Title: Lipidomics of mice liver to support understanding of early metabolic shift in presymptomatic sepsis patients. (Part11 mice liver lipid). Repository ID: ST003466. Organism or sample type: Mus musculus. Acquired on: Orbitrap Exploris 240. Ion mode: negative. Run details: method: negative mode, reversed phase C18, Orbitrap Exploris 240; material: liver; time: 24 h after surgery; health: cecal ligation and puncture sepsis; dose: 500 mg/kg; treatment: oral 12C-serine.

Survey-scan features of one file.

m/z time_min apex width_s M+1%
480.309 2.01 5.8e6 4 25
548.297 2.01 4.3e5 4 28
610.267 2.01 3.9e5 4 34
327.233 2.03 8.4e5 3 20
454.134 2.04 4.5e5 4 25
490.111 2.13 6.0e5 8 -
304.914 2.15 1.6e6 119 -
495.221 2.15 6.0e5 5 27
429.195 2.15 3.5e5 3 19
372.901 2.15 3.3e5 112 -
502.859 2.15 2.8e5 94 12
445.238 2.16 4.9e6 5 25
667.533 2.16 3.7e6 3 39
417.244 2.16 9.1e5 4 24
666.536 2.16 8.9e5 3 -
202.079 2.16 6.7e5 6 13
421.226 2.16 4.6e5 3 25
325.184 2.16 4.4e5 5 18
464.163 2.16 4.0e5 6 23
311.169 2.16 4.0e5 5 25
513.226 2.16 3.3e5 4 19
454.134 2.19 1.6e6 7 23
492.108 2.20 5.3e5 5 -
303.233 2.21 5.1e5 3 22
440.074 2.38 5.3e5 4 20
408.161 2.38 5.1e5 4 29
379.158 2.38 4.8e5 3 -
491.190 2.38 4.0e5 4 25
398.132 2.38 3.3e5 3 31
465.304 2.67 3.2e5 4 38
219.845 2.80 3.7e5 38 -
299.002 2.81 3.7e5 49 -
341.049 2.82 3.3e5 36 -
482.166 2.99 6.7e5 4 26
473.270 2.99 4.8e5 4 24
384.161 3.01 4.8e5 5 27
467.190 3.01 3.9e5 5 22
355.158 3.03 4.7e5 4 -
374.132 3.03 3.2e5 5 27
416.074 3.04 4.2e5 5 22
518.142 3.10 6.8e5 3 -
202.079 3.13 6.3e5 7 15
445.275 3.13 5.7e5 5 24
723.595 3.14 4.0e6 3 44
722.598 3.14 8.7e5 3 -
421.226 3.14 7.1e5 4 22
325.184 3.14 6.5e5 5 21
311.169 3.14 6.0e5 5 25
457.226 3.14 5.6e5 3 30
242.943 3.14 5.3e5 219 -
393.277 3.14 4.9e5 3 23
440.889 3.14 4.2e5 26 -
523.252 3.14 4.1e5 6 31
541.257 3.14 4.0e5 5 29
502.223 3.14 3.5e5 5 25
808.573 3.14 3.5e5 3 50
381.174 3.14 3.0e5 3 28
297.153 3.14 2.9e5 4 18
473.270 3.15 3.2e6 5 26
492.195 3.15 3.8e5 6 -
482.166 3.17 1.3e6 7 24
518.142 3.18 7.1e5 4 25
865.502 3.72 5.7e5 4 57
559.216 3.78 6.5e5 5 37
444.106 4.01 5.4e5 5 17
383.189 4.01 4.6e5 4 -
412.192 4.01 3.5e5 5 31
817.502 4.04 1.4e6 5 51
604.461 4.09 8.0e5 5 38
793.502 4.26 3.1e5 5 51
574.451 4.34 5.5e5 5 34
769.502 4.40 1.1e6 5 48
618.477 4.48 6.7e5 5 35
574.451 4.48 2.9e5 5 39
564.344 4.49 6.4e5 5 35
618.477 4.79 3.3e5 5 39
857.518 4.81 3.8e5 6 50
819.517 4.83 5.2e5 5 57
798.528 4.98 4.8e5 8 54
784.492 5.03 5.3e5 6 44
848.544 5.04 4.6e5 7 50
588.467 5.10 7.0e5 5 37
881.518 5.16 4.8e5 5 47
769.502 5.17 5.2e5 6 45
954.501 5.22 3.3e5 7 72
824.544 5.24 5.9e6 6 46
892.531 5.24 6.0e5 7 51
632.493 5.27 4.1e5 6 37
771.518 5.32 1.1e6 6 46
806.497 5.33 2.8e6 5 50
848.544 5.34 2.1e6 7 57
828.479 5.34 3.1e5 6 60
898.560 5.35 4.0e5 6 63
760.492 5.37 4.8e5 6 52
832.513 5.46 3.0e5 8 65
857.518 5.50 1.1e7 6 50
925.505 5.50 1.0e6 6 50
987.476 5.50 6.0e5 6 62
1055.463 5.50 3.6e5 6 52
993.492 5.50 3.2e5 6 57
